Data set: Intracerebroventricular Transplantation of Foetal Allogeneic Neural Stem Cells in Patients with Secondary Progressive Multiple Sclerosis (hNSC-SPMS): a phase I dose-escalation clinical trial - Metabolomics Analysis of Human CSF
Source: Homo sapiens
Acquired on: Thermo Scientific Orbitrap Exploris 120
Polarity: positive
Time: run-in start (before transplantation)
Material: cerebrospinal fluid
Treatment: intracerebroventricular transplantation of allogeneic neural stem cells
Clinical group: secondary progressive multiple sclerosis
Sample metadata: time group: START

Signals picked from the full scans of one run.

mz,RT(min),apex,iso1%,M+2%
339.1414,1.92,9.1e4,-,-
185.1172,1.92,8.4e4,-,-
337.1622,1.92,8.3e4,-,-
631.1928,1.92,7.2e4,-,-
209.1174,1.92,5.1e4,-,-
250.1414,1.93,5.5e5,-,-
153.0546,1.93,4.3e5,-,-
267.1566,1.93,4.0e5,15,-
228.1594,1.93,2.6e5,-,-
109.5218,1.93,2.4e5,-,-
235.0940,1.93,1.7e5,-,-
127.1119,1.93,1.7e5,-,-
197.0000,1.93,1.3e5,-,-
227.1642,1.93,1.1e5,-,-
223.0939,1.93,8.9e4,-,-
213.1122,1.93,8.6e4,-,-
226.1802,1.93,8.1e4,-,-
151.0754,1.93,5.1e4,-,-
218.0424,1.93,4.0e5,-,-
345.2272,1.93,3.5e5,-,-
99.0138,1.93,2.3e5,-,-
287.0174,1.93,2.1e5,-,-
265.0355,1.93,1.7e5,-,-
376.2021,1.93,1.6e5,-,-
145.1223,1.93,1.1e5,-,-
225.0430,1.93,1.1e5,-,-
353.1571,1.93,7.2e4,-,-
141.9586,1.93,8.7e5,-,-
90.9768,1.93,8.5e5,-,-
302.0200,1.93,4.9e5,-,-
158.9641,1.93,3.6e5,-,-
159.9692,1.93,2.5e5,-,-
111.5221,1.93,2.2e5,-,-
135.0030,1.93,2.1e5,-,-
199.1692,1.93,2.1e5,-,-
172.9563,1.93,1.9e5,-,-
180.9898,1.93,1.5e5,-,-
232.9855,1.93,1.5e5,-,-
195.9935,1.93,1.5e5,-,-
283.0304,1.93,1.3e5,-,-
186.9809,1.93,9.4e4,-,-
345.1883,1.93,8.2e4,-,-
181.9882,1.93,7.6e4,-,-
174.9534,1.93,6.6e4,-,-
111.9685,1.93,5.6e4,-,-
177.0398,1.94,5.9e5,-,-
168.0550,1.94,5.5e5,-,-
202.1801,1.94,5.5e5,-,-
150.0445,1.94,4.9e5,-,-
633.1506,1.94,4.8e5,-,-
169.0347,1.94,4.0e5,-,-
191.0709,1.94,3.5e5,-,-
166.1121,1.94,3.5e5,-,-
224.1620,1.94,3.1e5,-,-
118.5278,1.94,2.1e5,-,-
192.0507,1.94,2.0e5,-,-
151.0241,1.94,1.7e5,-,-
383.2177,1.94,1.6e5,-,-
207.0868,1.94,1.5e5,-,-
187.1328,1.94,1.4e5,-,-
169.1223,1.94,1.4e5,-,-
174.0401,1.94,1.2e5,-,-
341.0334,1.94,1.1e5,-,-
295.1903,1.94,1.0e5,-,-
184.1695,1.94,1.0e5,-,-
139.9880,1.94,9.4e4,-,-
128.1071,1.94,8.2e4,-,-
151.1118,1.94,8.1e4,-,-
309.2272,1.94,7.7e5,-,-
279.1202,1.94,2.7e5,-,-
316.2484,1.94,2.3e5,-,-
119.0138,1.94,1.5e5,-,-
269.2112,1.94,1.4e5,-,-
274.1649,1.94,1.2e5,-,-
326.2538,1.94,9.2e4,-,-
127.0755,1.94,6.6e4,-,-
205.0834,1.94,5.6e4,-,-
266.1727,1.95,5.3e5,-,-
121.9663,1.95,2.7e5,-,-
244.1907,1.95,2.4e5,-,-
97.5145,1.95,2.2e5,-,-
349.2585,1.95,1.9e5,-,-
371.2404,1.95,1.7e5,-,-
295.2268,1.95,1.4e5,-,-
281.1357,1.95,1.1e5,-,-
313.2375,1.95,1.1e5,-,-
202.1437,1.95,9.3e4,-,-
296.1832,1.95,8.9e4,-,-
282.1676,1.95,6.2e4,-,-
207.0991,1.95,4.0e5,-,-
107.0705,1.95,2.2e5,-,-
131.5336,1.95,1.8e5,-,-
271.1150,1.95,1.2e5,-,-
293.1359,1.95,1.1e5,-,-
262.1413,1.95,9.0e4,-,-
247.2268,1.95,8.3e4,-,-
112.5279,1.95,7.3e4,-,-
230.1751,1.96,6.8e5,-,-
252.1570,1.96,6.4e5,-,-
198.1489,1.96,5.2e5,-,-
177.1274,1.96,5.1e5,-,-
181.1223,1.96,9.6e4,-,-
89.0598,1.96,8.4e4,-,-
303.0584,1.96,6.6e4,-,-
119.5231,1.96,5.3e4,-,-
367.2091,1.96,4.3e5,17,-
145.9855,1.96,2.6e5,-,-
301.1621,1.96,1.6e5,-,-
593.1580,1.96,1.6e5,-,-
702.2140,1.96,1.3e5,-,-
103.9556,1.96,1.1e5,-,-
269.1386,1.96,8.7e4,-,-
215.1279,1.96,7.8e4,-,-
197.1170,1.96,7.7e4,-,-
595.1559,1.96,6.1e4,-,-
207.1591,1.97,6.9e5,-,-
257.2224,1.97,6.6e5,-,-
109.0226,1.97,4.2e5,-,-
251.1616,1.97,3.4e5,-,-
329.1935,1.97,3.0e5,-,-
327.2166,1.97,2.3e5,-,-
90.0085,1.97,1.6e5,-,-
279.1564,1.97,1.3e5,-,-
537.1499,1.97,7.8e4,-,-
298.0818,1.97,5.0e4,-,-
147.0764,1.97,4.9e4,-,-
242.1751,1.97,5.7e5,-,-
73.0468,1.97,3.1e5,-,-
273.1671,1.97,1.6e5,-,-
287.1464,1.97,1.3e5,-,-
111.0806,1.97,7.5e4,-,-
291.1203,1.97,6.6e4,-,-
381.1885,1.97,5.0e4,-,-
179.0637,1.98,2.7e5,-,-
249.1097,1.98,2.6e5,-,-
91.0575,1.98,2.1e5,-,-
227.1280,1.98,1.2e5,-,-
223.1301,1.98,1.0e5,-,-
68.9935,1.98,9.4e4,-,-
131.0888,1.98,7.9e4,-,-
219.0991,1.98,7.8e4,-,-
244.1544,1.98,5.9e4,-,-
152.1070,1.98,5.6e4,-,-
282.2791,1.98,5.4e4,-,-
349.1622,1.98,5.1e4,-,-
353.1938,1.98,5.0e4,-,-
183.0781,1.98,7.1e5,-,-
211.0965,1.98,5.2e5,-,-
217.0811,1.98,1.6e5,-,-
271.2744,1.98,1.3e5,-,-
323.2670,1.98,1.3e5,-,-
277.1046,1.98,1.2e5,-,-
389.1120,1.98,1.1e5,-,-
129.1275,1.98,1.0e5,-,-
232.1309,1.98,7.9e4,-,-
213.1849,1.98,6.2e4,-,-
115.0731,1.98,3.6e5,-,-
230.2479,1.98,3.1e5,-,-
139.0754,1.98,2.3e5,-,-
203.0855,1.98,9.0e4,-,-
105.9537,1.98,6.2e4,-,-
255.1202,1.99,4.1e5,-,-
198.1853,1.99,2.9e5,-,-
350.2228,1.99,2.8e5,-,-
376.2021,1.99,2.2e5,-,-
203.0810,1.99,1.5e5,-,-
181.1587,1.99,1.4e5,-,-
323.1464,1.99,9.2e4,-,-
305.1359,1.99,8.9e4,-,-
225.1487,1.99,6.3e4,-,-
163.1482,1.99,6.2e4,-,-
112.5196,1.99,5.7e4,-,-
225.1123,1.99,5.5e4,-,-
155.9931,1.99,5.4e4,-,-
292.1883,1.99,5.3e4,-,-
280.1883,1.99,4.9e5,-,-
183.1380,1.99,4.4e5,-,-
238.1204,1.99,3.1e5,-,-
258.2064,1.99,2.5e5,-,-
201.1485,1.99,2.0e5,-,-
99.0807,1.99,1.3e5,-,-
307.1515,1.99,1.1e5,-,-
142.1227,1.99,9.9e4,-,-
240.1569,1.99,9.5e4,-,-
171.1016,1.99,8.9e4,-,-
156.1384,1.99,8.3e4,-,-
310.1988,1.99,8.2e4,-,-
325.1622,1.99,7.2e4,-,-
309.2036,1.99,7.1e4,-,-
207.0175,1.99,6.9e4,-,-
152.9949,1.99,6.5e4,-,-
335.1466,1.99,6.3e4,-,-
389.2511,2.00,4.4e5,-,-
161.0961,2.00,4.2e5,-,-
186.1308,2.00,3.5e5,-,-
165.1274,2.00,2.3e5,-,-
295.1515,2.00,2.0e5,-,-
90.0084,2.00,1.1e5,-,-
179.1066,2.00,9.5e4,-,-
384.2959,2.00,9.4e4,-,-
